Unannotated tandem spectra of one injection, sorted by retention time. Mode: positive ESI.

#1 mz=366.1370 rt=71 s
	289.005[999]
	236.983[967]
	216.872[902]
	133.089[870]
	209.044[870]
	281.047[838]
	356.011[773]
	251.014[741]
	178.991[677]
	227.058[677]
	282.127[677]
	337.210[548]

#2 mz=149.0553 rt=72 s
	149.059[999]
	105.036[155]
	132.006[52]
	138.003[52]
	135.032[48]
	116.004[42]
	139.944[36]
	147.056[31]
	145.989[29]
	84.942[27]
	89.962[23]
	130.081[23]

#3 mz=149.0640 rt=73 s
	149.060[999]
	105.033[288]
	127.018[99]
	98.009[81]
	106.036[81]
	99.003[74]
	122.019[48]

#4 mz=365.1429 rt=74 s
	314.148[999]
	303.896[924]
	243.099[799]
	338.204[699]
	337.204[674]
	251.981[649]
	349.950[624]
	298.994[599]
	323.885[574]
	357.939[474]
	226.950[450]
	357.852[424]
	299.999[400]

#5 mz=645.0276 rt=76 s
	645.020[999]
	595.278[376]
	366.015[264]
	564.971[256]
	566.807[240]
	531.558[224]
	300.970[216]
	304.961[216]
	328.759[216]
	516.949[216]
	599.391[216]
	320.982[208]
	394.995[200]
	448.464[200]

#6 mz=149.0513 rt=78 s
	105.035[999]
	144.985[527]
	98.018[365]
	130.082[344]
	141.027[269]
	84.961[236]
	132.003[236]

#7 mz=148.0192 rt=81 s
	105.034[999]
	130.090[652]
	148.022[586]
	127.076[369]
	119.017[337]
	84.956[315]
	74.932[304]
	133.980[293]
	77.038[250]
	131.049[195]

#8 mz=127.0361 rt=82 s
	127.040[999]
	84.960[267]
	102.973[92]
	109.031[63]
	85.031[45]
	83.023[42]
	108.046[42]
	98.063[37]
	102.956[35]
	84.044[30]
	120.978[24]

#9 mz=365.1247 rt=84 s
	173.078[999]
	219.016[799]
	214.961[679]
	322.996[559]
	343.099[539]
	355.215[539]
	329.207[519]
	354.878[519]
	212.993[500]
	218.985[500]
	295.064[460]
	348.328[460]
	204.928[420]
	357.230[420]

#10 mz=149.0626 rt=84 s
	149.060[999]
	105.034[80]
	104.013[70]
	128.025[55]
	95.053[48]
	138.034[41]
	103.054[37]
	124.017[36]
	122.018[34]
	134.012[29]
	106.037[25]

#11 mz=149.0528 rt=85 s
	105.035[999]
	122.022[237]
	128.019[191]
	84.952[167]
	130.092[162]
	106.021[156]
	106.038[156]
	91.056[139]
	144.988[121]
	140.950[115]

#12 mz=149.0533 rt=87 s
	105.036[999]
	132.005[576]
	140.004[380]
	104.011[348]
	123.988[326]
	137.042[293]
	107.061[261]
	117.067[261]
	136.999[250]
	84.957[228]
	106.035[228]
	132.100[206]
	90.905[185]
	130.010[185]

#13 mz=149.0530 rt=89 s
	105.034[999]
	97.008[310]
	97.974[310]
	135.016[310]
	144.985[239]
	110.005[212]
	130.011[177]
	89.939[159]
	102.970[159]

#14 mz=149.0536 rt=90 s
	105.034[999]
	138.043[772]
	78.999[726]
	85.034[681]
	147.054[681]
	110.012[568]
	132.005[363]

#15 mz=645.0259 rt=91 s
	216.028[999]
	479.839[795]
	321.936[755]
	470.199[755]
	471.228[632]
	444.219[591]
	631.813[571]
	455.913[551]
	417.870[530]
	627.727[530]
	217.069[489]
	428.951[489]
	380.913[449]
	521.897[449]

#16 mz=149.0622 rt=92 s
	149.062[999]
	105.034[253]
	99.002[68]
	135.029[53]
	77.043[51]
	122.018[51]

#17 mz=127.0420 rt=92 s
	127.040[999]
	84.962[195]
	120.981[102]
	84.044[53]
	103.973[47]
	112.034[47]
	100.077[46]
	98.918[44]
	117.973[42]
	84.941[37]
	98.059[35]
	102.974[33]

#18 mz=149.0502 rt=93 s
	105.034[999]
	84.961[281]
	122.021[266]
	124.975[222]
	89.070[215]
	104.014[207]
	107.080[178]
	132.007[163]
	126.023[148]
	147.011[141]
	102.972[118]

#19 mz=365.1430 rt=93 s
	200.990[999]
	336.091[975]
	181.038[707]
	193.992[682]
	359.074[682]
	84.084[658]
	251.098[658]
	218.082[634]
	121.105[585]
	331.017[585]
	343.035[512]
	227.058[487]
	262.969[487]
	355.072[487]

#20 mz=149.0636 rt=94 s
	149.060[999]
	105.034[179]
	128.022[49]
	98.972[48]
	126.932[41]
	77.036[29]
	137.984[25]

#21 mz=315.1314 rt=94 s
	149.060[999]
	105.032[161]
	150.065[129]
	209.967[28]
	266.914[27]
	162.007[25]
	241.888[25]
	207.047[23]
	261.992[23]
	203.017[22]
	238.228[21]
	158.984[20]
	285.300[20]

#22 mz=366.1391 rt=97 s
	366.136[999]
	185.915[384]
	241.956[290]
	243.102[239]
	364.311[231]
	152.056[222]
	201.076[213]
	282.871[205]
	306.968[196]
	169.063[179]
	287.880[179]
	337.206[179]
	219.018[171]
	319.202[171]

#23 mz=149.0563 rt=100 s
	149.060[999]
	105.033[105]
	132.002[60]
	122.021[46]
	84.959[30]
	125.065[28]
	97.016[25]
	131.069[25]
	132.904[24]
	143.008[21]

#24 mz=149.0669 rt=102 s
	105.033[999]
	132.002[507]
	99.004[478]
	139.052[478]
	95.054[463]
	88.041[377]
	104.010[377]
	91.055[348]
	147.042[348]
	106.039[290]

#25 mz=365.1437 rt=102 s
	252.945[999]
	249.025[953]
	263.054[749]
	225.927[681]
	337.410[658]
	253.906[590]
	363.105[590]
	224.033[545]
	343.168[545]
	237.021[454]
	249.148[454]
	215.020[431]
	274.909[431]
	362.923[431]

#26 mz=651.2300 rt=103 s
	337.104[999]
	338.107[153]
	339.102[107]
	403.464[67]
	491.858[55]
	642.234[55]
	622.394[54]
	542.472[51]
	631.011[51]
	337.924[45]
	564.778[45]
	267.067[43]
	543.915[43]
	264.114[42]

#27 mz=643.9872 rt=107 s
	560.012[999]
	602.011[999]
	468.844[924]
	464.288[874]
	333.213[849]
	468.882[774]
	434.910[749]
	456.003[724]
	327.182[674]
	465.025[674]
	510.856[624]
	574.004[624]
	371.398[599]
	549.539[599]

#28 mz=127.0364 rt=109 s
	84.961[999]
	81.035[424]
	102.970[292]
	83.049[198]
	112.970[198]
	125.079[179]
	120.981[160]

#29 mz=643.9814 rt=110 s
	379.222[999]
	372.994[974]
	497.976[871]
	309.004[820]
	285.068[794]
	516.857[769]
	300.933[717]
	511.400[717]
	265.963[692]
	637.376[692]
	269.965[666]
	339.239[666]
	467.865[640]
	175.035[615]

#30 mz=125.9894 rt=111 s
	84.960[999]
	108.047[288]
	102.968[249]
	120.983[136]
	103.957[127]
	111.046[102]
	81.069[97]
	120.970[97]

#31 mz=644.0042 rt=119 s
	644.011[999]
	331.225[103]
	149.060[77]
	378.891[77]
	498.809[70]
	528.601[70]
	228.916[66]
	347.714[63]
	387.037[63]
	332.856[61]
	456.109[61]
	520.921[61]
	544.161[61]
	376.925[59]

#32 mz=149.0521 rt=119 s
	105.031[999]
	115.039[934]
	146.035[782]
	124.035[565]
	108.989[543]
	122.018[521]
	126.996[456]
	77.038[413]

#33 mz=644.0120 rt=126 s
	644.012[999]
	464.473[95]
	369.191[85]
	482.503[74]
	460.368[72]
	338.111[67]
	461.654[62]
	557.684[62]
	562.052[62]
	520.992[59]
	444.035[54]
	425.917[49]
	570.909[49]
	582.985[49]

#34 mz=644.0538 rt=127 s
	387.985[999]
	591.863[856]
	456.039[832]
	333.236[785]
	415.440[714]
	471.516[714]
	477.971[714]
	500.371[714]
	454.824[690]
	243.290[666]
	285.049[666]
	258.969[595]
	337.105[595]
	623.166[595]

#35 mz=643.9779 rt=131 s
	573.971[999]
	515.949[760]
	590.632[738]
	444.302[695]
	530.194[652]
	302.067[630]
	495.909[608]
	499.662[608]
	537.909[608]
	245.941[586]
	377.114[586]
	406.904[586]
	605.017[586]
	331.227[565]

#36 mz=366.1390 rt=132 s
	330.976[999]
	348.906[916]
	219.970[805]
	332.002[777]
	348.169[777]
	229.019[749]
	328.987[722]
	321.121[611]
	251.005[583]
	279.955[583]
	357.204[500]
	266.909[472]
	337.203[444]
	338.210[444]

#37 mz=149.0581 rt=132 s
	149.060[999]
	105.034[492]
	122.019[58]
	138.031[52]
	124.035[46]
	99.002[44]
	130.087[44]
	122.006[42]
	84.960[40]
	126.972[32]
	132.003[32]

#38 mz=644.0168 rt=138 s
	644.011[999]
	642.000[131]
	316.864[81]
	375.156[72]
	337.095[61]
	569.891[61]
	542.852[59]
	549.097[59]
	640.969[59]
	334.145[57]
	142.947[55]
	267.021[55]
	612.106[52]
	485.021[50]

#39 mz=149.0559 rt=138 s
	105.035[999]
	131.972[288]
	91.050[254]
	128.035[237]
	110.029[229]
	131.998[220]
	132.087[195]
	120.056[186]
	140.951[161]
	131.928[135]

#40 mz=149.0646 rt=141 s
	132.001[999]
	130.011[687]
	125.014[562]
	105.030[500]

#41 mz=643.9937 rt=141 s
	554.911[999]
	366.946[775]
	540.416[734]
	584.950[653]
	125.028[612]
	329.853[612]
	547.067[612]
	400.982[592]
	455.390[571]
	351.978[551]
	442.025[551]
	170.019[530]
	382.908[510]
	408.942[510]

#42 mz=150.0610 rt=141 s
	105.030[999]
	122.020[597]
	128.018[373]
	144.994[261]
	89.062[252]
	82.016[243]
	110.057[224]
	140.020[224]
	140.951[149]

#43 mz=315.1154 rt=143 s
	149.060[999]
	105.034[152]
	150.063[108]
	106.039[31]
	299.160[28]
	171.113[26]
	265.091[24]
	149.017[23]
	259.078[23]
	237.024[22]
	216.995[21]
	272.952[21]
	296.235[21]
	249.201[20]

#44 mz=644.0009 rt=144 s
	575.953[999]
	479.038[877]
	411.872[693]
	244.131[673]
	477.004[673]
	558.378[673]
	453.049[652]
	510.879[652]
	398.964[612]
	622.018[612]
	418.930[591]
	466.971[591]
	372.343[530]
	602.021[530]

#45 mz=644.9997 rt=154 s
	406.068[999]
	562.026[825]
	467.372[782]
	472.877[739]
	346.963[717]
	228.045[695]
	417.094[695]
	572.467[695]
	439.065[673]
	347.907[652]
	201.009[565]
	489.706[565]
	526.859[543]
	575.695[543]

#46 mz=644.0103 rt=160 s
	644.005[999]
	271.930[126]
	488.167[110]
	641.065[110]
	343.212[104]
	517.325[104]
	271.019[101]
	436.887[94]
	213.054[88]
	279.054[85]
	269.150[82]
	297.067[82]
	275.078[79]
	582.970[79]

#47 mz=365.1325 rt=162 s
	365.137[999]
	215.991[102]
	84.082[64]
	363.122[64]
	257.973[60]
	195.023[58]
	197.077[54]
	307.026[54]
	343.160[54]
	210.903[50]
	265.100[50]
	259.045[46]
	292.346[46]
	245.104[44]

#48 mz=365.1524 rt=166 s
	177.053[999]
	340.954[749]
	201.068[700]
	234.896[700]
	212.998[675]
	223.096[624]
	318.940[624]
	176.939[599]
	243.968[599]
	303.290[599]
	257.902[574]
	239.092[549]
	80.948[525]
	268.908[525]

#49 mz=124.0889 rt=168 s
	124.088[999]
	84.960[60]
	83.978[52]

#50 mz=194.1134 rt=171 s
	84.953[999]
	135.045[999]
	136.044[859]
	159.003[767]
	140.030[697]
	115.002[627]
	137.083[627]
	179.954[627]
	183.176[627]
	109.032[604]
	170.976[558]
	152.029[534]
	93.070[511]
	147.086[488]

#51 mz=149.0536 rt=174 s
	105.035[999]
	128.980[152]
	106.033[141]
	122.977[130]
	130.091[119]
	93.068[103]
	132.039[103]

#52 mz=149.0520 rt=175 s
	105.033[999]
	132.008[506]
	88.957[464]

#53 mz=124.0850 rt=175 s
	124.088[999]
	114.971[58]

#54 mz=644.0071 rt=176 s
	644.009[999]
	340.056[115]
	542.341[93]
	478.082[84]
	570.133[82]
	537.722[79]
	556.881[79]
	641.600[79]
	440.005[76]
	564.483[76]
	278.982[73]
	472.853[73]
	491.013[73]
	624.665[73]

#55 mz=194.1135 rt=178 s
	174.008[999]
	136.096[882]
	123.078[764]
	93.036[705]
	124.030[676]
	171.986[647]
	152.935[588]
	188.933[588]
	135.044[529]

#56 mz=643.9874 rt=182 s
	640.995[999]
	380.383[686]
	417.862[549]
	339.122[487]
	560.913[437]
	433.997[412]
	439.908[399]
	599.323[399]
	319.049[387]
	383.467[387]
	469.950[387]
	186.050[375]
	330.175[337]
	403.090[337]

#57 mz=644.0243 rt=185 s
	417.098[999]
	176.998[975]
	642.316[975]
	161.000[926]
	243.056[829]
	170.949[780]
	503.126[780]
	551.428[780]
	600.966[780]
	641.008[780]
	564.003[755]
	427.741[731]
	641.513[731]
	387.435[658]

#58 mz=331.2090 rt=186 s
	149.060[999]
	331.208[621]
	329.199[153]
	150.061[130]
	270.062[62]
	194.979[60]
	260.060[60]
	313.281[60]
	315.849[58]
	130.085[56]
	185.166[54]
	298.039[54]
	85.102[52]
	218.045[52]

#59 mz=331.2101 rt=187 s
	331.211[999]
	149.059[882]
	329.186[102]
	150.066[86]
	115.039[57]
	266.902[57]
	312.128[56]
	207.014[43]
	298.998[41]
	279.902[40]
	276.971[38]
	157.087[36]
	194.091[36]
	275.037[36]

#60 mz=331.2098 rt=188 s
	331.209[999]
	149.059[639]
	329.193[140]
	150.067[50]
	135.125[42]
	303.015[33]
	311.263[31]
	285.011[30]
	303.783[30]
	169.199[29]
	159.003[28]
	179.063[28]
	200.056[28]
	105.037[27]

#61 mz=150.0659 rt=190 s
	105.032[999]
	150.065[685]
	132.003[475]
	136.051[298]
	138.034[250]
	116.004[242]
	109.074[234]
	128.020[226]
	147.039[217]
	126.004[209]
	136.987[209]
	90.943[185]
	130.944[169]
	110.938[129]

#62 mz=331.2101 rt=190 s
	331.210[999]
	149.059[330]
	150.063[79]
	329.192[61]
	211.051[41]
	168.093[30]
	315.129[28]
	208.060[27]
	296.138[27]
	213.079[26]
	255.111[23]
	139.008[22]
	253.075[21]
	261.058[21]

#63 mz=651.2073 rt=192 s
	337.105[999]
	338.106[227]
	339.112[144]
	337.063[97]
	338.038[90]
	545.070[64]
	258.074[62]
	553.504[62]
	574.900[61]
	541.574[57]
	201.121[52]
	541.901[52]
	307.157[50]
	169.016[49]

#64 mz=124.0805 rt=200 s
	84.956[999]
	99.947[780]
	108.957[718]
	105.033[656]

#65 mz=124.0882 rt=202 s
	124.088[999]
	84.962[85]
	119.015[71]
	108.042[48]

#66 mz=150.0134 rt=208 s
	150.016[999]
	105.035[346]
	132.004[346]
	134.991[317]
	132.971[230]
	128.002[221]
	138.929[192]
	145.042[182]
	120.092[173]
	121.007[173]
	121.951[173]
	133.930[163]

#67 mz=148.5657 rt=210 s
	105.034[999]
	122.019[401]
	108.966[353]
	107.084[274]
	120.079[235]
	128.983[235]
	146.027[225]
	125.985[196]
	130.084[196]
	107.000[157]

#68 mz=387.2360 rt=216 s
	387.233[999]
	216.029[139]
	251.058[121]
	88.036[114]
	252.981[114]
	95.013[111]
	295.039[111]
	298.015[111]
	306.377[108]
	151.157[104]
	217.000[101]
	177.006[97]
	273.964[94]
	285.096[94]

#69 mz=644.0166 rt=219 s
	644.010[999]
	380.042[149]
	311.023[120]
	542.928[116]
	379.889[97]
	639.368[97]
	208.942[94]
	542.977[94]
	315.942[91]
	346.994[91]
	518.655[91]
	641.490[91]
	299.078[84]
	632.115[84]

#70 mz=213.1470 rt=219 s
	213.147[999]
	162.008[108]
	195.140[90]
	149.944[79]
	136.915[72]
	125.985[63]
	143.999[56]
	109.104[47]
	119.951[47]
	149.058[47]
	169.103[47]
	172.956[45]

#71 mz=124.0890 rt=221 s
	124.087[999]
	84.960[114]
	83.064[57]
	107.045[47]
	107.061[47]
	117.957[47]
	87.947[45]

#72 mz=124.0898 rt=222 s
	124.088[999]
	83.061[89]
	84.960[86]
	115.963[52]

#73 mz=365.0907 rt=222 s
	349.916[999]
	348.062[847]
	335.030[630]
	136.066[608]
	230.938[587]
	284.081[587]
	337.188[587]
	86.959[543]
	217.997[521]
	275.032[521]
	154.930[500]
	265.169[478]
	332.228[456]
	295.915[434]

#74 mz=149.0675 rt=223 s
	105.033[999]
	137.434[490]
	145.266[433]
	127.042[236]

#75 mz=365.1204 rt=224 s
	283.017[999]
	357.241[894]
	267.005[815]
	175.128[736]
	97.065[710]
	205.001[710]
	201.000[684]
	262.012[684]
	328.029[684]
	271.057[658]
	219.967[631]
	318.932[552]
	193.949[526]
	205.132[526]

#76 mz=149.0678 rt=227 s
	105.036[999]
	89.011[270]
	131.021[212]

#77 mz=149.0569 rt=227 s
	149.060[999]
	105.035[248]
	121.971[75]
	137.059[67]

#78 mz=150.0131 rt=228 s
	105.034[999]
	150.015[538]
	132.004[461]
	90.871[327]
	139.041[327]
	146.035[250]
	128.991[240]
	106.028[230]
	110.006[221]
	110.084[173]

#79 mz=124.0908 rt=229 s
	124.087[999]
	97.992[65]
	107.059[63]
	102.959[46]

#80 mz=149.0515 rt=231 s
	105.032[999]
	126.976[213]
	88.073[170]
	130.084[156]
	144.982[149]
	130.055[135]
	132.004[135]
	104.009[113]

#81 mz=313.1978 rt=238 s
	149.059[999]
	105.036[135]
	215.023[118]
	259.160[88]
	301.044[88]
	97.063[84]
	123.111[81]
	150.061[81]
	202.924[81]
	261.223[81]
	279.947[81]
	217.194[78]
	306.867[78]
	188.924[74]

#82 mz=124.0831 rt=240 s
	124.087[999]
	119.019[102]
	83.064[69]
	116.974[41]

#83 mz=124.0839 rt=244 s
	124.087[999]
	90.948[53]

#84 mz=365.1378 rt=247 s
	365.135[999]
	190.023[152]
	207.102[118]
	347.091[115]
	232.926[105]
	306.119[98]
	312.057[88]
	320.060[88]
	216.866[84]
	281.118[84]
	245.957[81]
	117.094[78]
	240.901[78]
	292.128[78]

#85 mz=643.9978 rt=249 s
	370.419[999]
	303.036[749]
	559.694[704]
	119.051[681]
	535.143[681]
	571.498[681]
	346.163[636]
	487.964[636]
	465.100[613]
	162.005[590]
	518.324[590]
	613.461[567]
	353.177[545]
	619.099[545]

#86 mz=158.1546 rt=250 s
	158.156[999]
	125.003[120]
	102.091[111]
	128.951[105]
	137.005[102]
	141.056[83]
	142.010[83]
	98.988[80]
	108.961[80]
	114.946[74]
	137.140[71]
	115.956[52]

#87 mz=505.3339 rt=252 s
	505.335[999]
	383.650[79]
	88.046[64]
	171.082[64]
	217.963[62]
	164.926[57]
	250.030[55]
	271.023[55]
	338.112[51]
	503.312[51]
	209.941[50]
	232.930[48]
	334.905[46]
	423.155[46]

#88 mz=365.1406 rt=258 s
	365.137[999]
	235.131[155]
	331.999[124]
	285.066[120]
	307.138[111]
	195.069[95]
	195.105[92]
	193.136[89]
	300.944[89]
	306.973[86]
	84.081[82]
	228.939[82]
	224.106[76]
	278.970[73]

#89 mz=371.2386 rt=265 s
	371.241[999]
	348.001[187]
	220.024[119]
	317.998[119]
	163.079[91]
	349.003[88]
	254.990[85]
	269.024[85]
	324.147[85]
	338.717[85]
	158.017[79]
	306.114[79]
	369.343[79]
	265.048[77]

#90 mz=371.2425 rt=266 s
	371.243[999]
	139.074[141]
	327.730[133]
	360.019[110]
	288.040[107]
	99.993[92]
	200.027[92]
	255.910[84]
	295.991[84]
	305.934[84]
	329.169[84]
	122.027[81]
	154.058[81]
	178.077[81]

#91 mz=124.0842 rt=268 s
	124.087[999]
	83.064[53]
	113.036[47]
	117.964[23]
	108.958[22]

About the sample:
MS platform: impact
Run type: blank
Method: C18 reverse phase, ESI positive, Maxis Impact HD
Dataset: Malawi Legume Study
